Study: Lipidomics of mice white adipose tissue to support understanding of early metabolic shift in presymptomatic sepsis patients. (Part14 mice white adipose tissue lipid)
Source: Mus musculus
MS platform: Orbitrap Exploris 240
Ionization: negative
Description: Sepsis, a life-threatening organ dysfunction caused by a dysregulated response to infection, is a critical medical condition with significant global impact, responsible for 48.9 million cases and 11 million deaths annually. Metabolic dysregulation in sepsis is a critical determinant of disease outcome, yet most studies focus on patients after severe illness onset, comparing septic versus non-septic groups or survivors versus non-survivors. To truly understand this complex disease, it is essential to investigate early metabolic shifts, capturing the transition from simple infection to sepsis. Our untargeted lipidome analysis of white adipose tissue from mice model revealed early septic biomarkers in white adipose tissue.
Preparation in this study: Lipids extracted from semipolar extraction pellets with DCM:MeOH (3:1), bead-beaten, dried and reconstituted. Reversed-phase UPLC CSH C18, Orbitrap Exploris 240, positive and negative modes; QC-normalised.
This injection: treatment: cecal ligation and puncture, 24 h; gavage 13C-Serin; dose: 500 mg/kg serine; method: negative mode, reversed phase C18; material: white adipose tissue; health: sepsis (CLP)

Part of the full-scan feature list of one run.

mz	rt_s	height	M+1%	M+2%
662.476	277	4.5e5	51	-
261.892	278	2.2e5	-	-
542.442	278	1.7e5	31	-
263.889	278	1.6e5	-	-
640.435	279	5.9e5	43	10
714.450	280	9.1e5	46	19
776.544	280	2.8e5	47	-
778.502	280	2.7e5	50	-
271.921	280	1.5e5	-	-
702.450	280	2.8e5	43	13
572.189	280	2.7e5	30	94
502.138	280	2.5e5	29	-
579.070	280	2.2e5	-	-
341.049	280	1.7e5	-	-
780.514	280	1.7e5	-	-
754.464	280	1.6e5	36	-
492.109	280	1.4e5	-	-
580.070	280	1.4e5	-	-
582.218	281	1.8e5	39	70
671.097	281	1.7e5	-	-
717.469	281	1.4e5	39	-
680.487	281	1.3e5	31	-
493.242	282	3.9e5	27	-
512.166	282	1.8e5	40	40
618.477	282	1.7e5	44	-
256.955	282	6.1e5	-	-
221.025	282	5.8e5	9	-
888.454	282	3.7e5	52	-
299.002	282	3.0e5	-	-
748.468	282	2.8e5	42	39
956.441	282	2.6e5	43	-
346.018	282	1.4e5	-	-
210.950	283	7.0e5	-	-
826.484	283	6.5e5	50	-
894.471	283	1.7e5	-	-
754.502	286	7.4e5	42	-
943.069	286	5.2e5	-	-
890.090	286	5.1e5	-	-
945.066	286	3.8e5	-	-
880.060	286	2.7e5	-	-
907.111	286	2.1e5	-	-
955.095	286	2.1e5	-	-
848.161	286	2.1e5	-	-
888.395	286	2.0e5	-	-
871.184	286	6.1e5	66	-
915.191	286	4.8e5	59	-
917.174	286	3.3e5	75	63
924.143	286	3.3e5	60	-
923.142	286	3.3e5	-	-
900.120	286	2.2e5	-	-
901.122	286	2.2e5	-	-
930.073	286	2.0e5	-	-
758.438	287	5.0e5	46	-
297.047	287	4.3e5	26	33
847.087	287	3.0e5	76	60
858.118	287	2.8e5	72	-
837.176	287	2.3e5	-	-
530.442	287	1.7e5	-	-
830.194	288	9.1e5	70	40
203.087	288	8.1e5	-	-
944.065	288	7.3e5	-	-
942.067	288	7.3e5	-	-
688.492	288	6.4e5	42	-
203.074	288	4.4e5	-	-
952.095	288	4.3e5	96	90
820.408	288	4.1e5	57	-
931.076	288	3.7e5	-	-
847.160	288	3.5e5	-	-
828.196	288	2.9e5	-	-
857.115	288	2.7e5	-	-
915.088	288	2.6e5	62	-
845.165	288	2.6e5	81	-
201.071	288	2.5e5	-	-
901.076	288	2.4e5	-	-
906.062	288	2.0e5	-	-
986.112	288	1.9e5	64	-
985.113	288	1.8e5	-	-
936.091	288	1.8e5	75	-
581.140	288	1.8e5	-	-
970.100	288	1.7e5	-	-
933.076	288	1.6e5	-	-
783.187	288	1.6e5	-	-
790.523	288	1.5e5	-	-
864.193	288	1.5e5	-	-
890.171	288	1.5e5	-	-
806.555	288	1.4e5	-	-
962.070	288	1.3e5	-	-
893.144	288	1.3e5	-	-
920.029	288	5.9e5	52	55
918.032	288	4.2e5	62	-
907.059	288	2.6e5	55	61
928.071	288	2.6e5	78	-
941.145	288	2.1e5	-	-
227.495	288	1.6e5	-	-
918.083	288	1.4e5	-	-
926.072	288	1.4e5	-	-
972.100	288	1.3e5	-	-
891.090	289	3.6e5	-	-
946.063	289	3.1e5	-	-
927.071	289	2.2e5	-	-
881.061	289	2.2e5	-	-
905.064	289	2.5e5	-	-
932.076	289	2.1e5	-	-
960.072	289	1.7e5	-	-
889.171	289	1.5e5	-	-
984.113	289	1.3e5	-	-
742.502	290	2.4e5	59	-
881.518	291	8.1e5	56	-
822.529	291	3.8e5	56	-
656.228	291	3.0e5	29	28
654.231	291	2.6e5	31	-
831.502	291	2.6e5	62	-
750.529	291	1.6e5	-	-
772.513	292	4.5e5	46	-
618.477	292	1.4e5	-	-
641.359	292	1.3e5	31	-
695.130	293	1.9e5	41	27
792.518	293	1.4e5	-	-
714.054	293	1.4e5	68	68
804.518	293	7.8e5	46	-
532.414	293	5.3e5	33	31
496.437	293	4.7e5	36	-
610.430	293	4.4e5	42	-
559.433	293	3.2e5	42	-
621.302	293	2.4e5	33	63
631.331	293	2.0e5	39	36
407.295	295	2.8e5	40	-
872.547	295	2.3e5	50	-
341.049	295	2.2e5	-	-
688.492	295	5.0e5	45	11
652.456	296	5.3e5	38	11
856.570	296	2.0e5	61	-
700.492	296	1.4e5	50	-
768.517	296	1.3e5	52	-
916.007	297	9.4e5	65	49
857.131	297	5.9e5	78	54
806.135	297	2.1e5	73	57
742.466	297	1.9e5	46	-
706.503	297	1.6e5	-	-
974.021	297	1.4e5	98	68
914.009	297	7.7e5	89	-
934.066	297	5.6e5	67	56
938.093	297	3.4e5	65	82
756.518	297	3.3e5	43	-
779.116	297	2.8e5	62	88
877.114	297	2.4e5	68	65
948.119	297	1.5e5	73	70
806.528	298	3.4e5	44	-
572.189	298	2.3e5	-	-
574.185	298	2.1e5	31	-
678.450	300	3.0e5	43	-
566.442	301	2.8e5	38	14
207.837	302	4.2e5	-	-
831.502	303	3.4e5	47	17
760.513	303	2.1e5	46	20
819.502	303	2.1e5	51	-
922.560	304	2.2e5	71	23
219.845	305	7.9e5	-	-
616.434	305	7.3e5	39	8
231.918	305	2.0e5	-	-
893.155	306	1.7e5	78	66
598.205	307	2.8e5	38	97
765.492	307	3.3e5	50	12
803.105	307	2.3e5	80	73
608.234	307	2.3e5	28	63
527.376	307	1.7e5	38	-
734.438	308	6.7e5	45	11
796.408	308	4.5e5	45	13
864.395	308	2.5e5	47	20
802.424	308	2.2e5	47	-
849.111	308	1.9e5	62	55
953.122	308	1.5e5	83	93
719.534	309	3.8e5	45	11
700.492	309	3.0e5	40	-
563.129	310	5.4e5	54	33
588.467	310	4.0e5	36	-
704.026	310	4.7e5	64	103
738.135	310	2.9e5	54	37
728.109	310	2.6e5	62	65
667.135	310	2.2e5	62	42
764.037	310	1.8e5	73	85
774.065	310	1.4e5	59	61
768.518	311	1.9e5	49	-
795.516	311	1.9e5	47	-
708.021	311	1.8e5	45	28
857.518	312	5.1e5	45	16
730.503	312	3.0e5	42	-
737.545	312	1.8e5	42	-
409.311	312	7.1e5	32	5
831.502	312	6.3e5	55	17
671.099	312	3.5e5	53	49
822.529	312	3.0e5	50	-
692.465	313	5.6e5	50	-
784.453	316	5.1e5	50	-
846.423	316	3.4e5	46	25
784.493	316	2.0e5	60	-
914.410	316	1.9e5	64	-
215.868	316	4.9e5	-	-
722.497	316	4.2e5	42	15
217.866	316	3.6e5	-	-
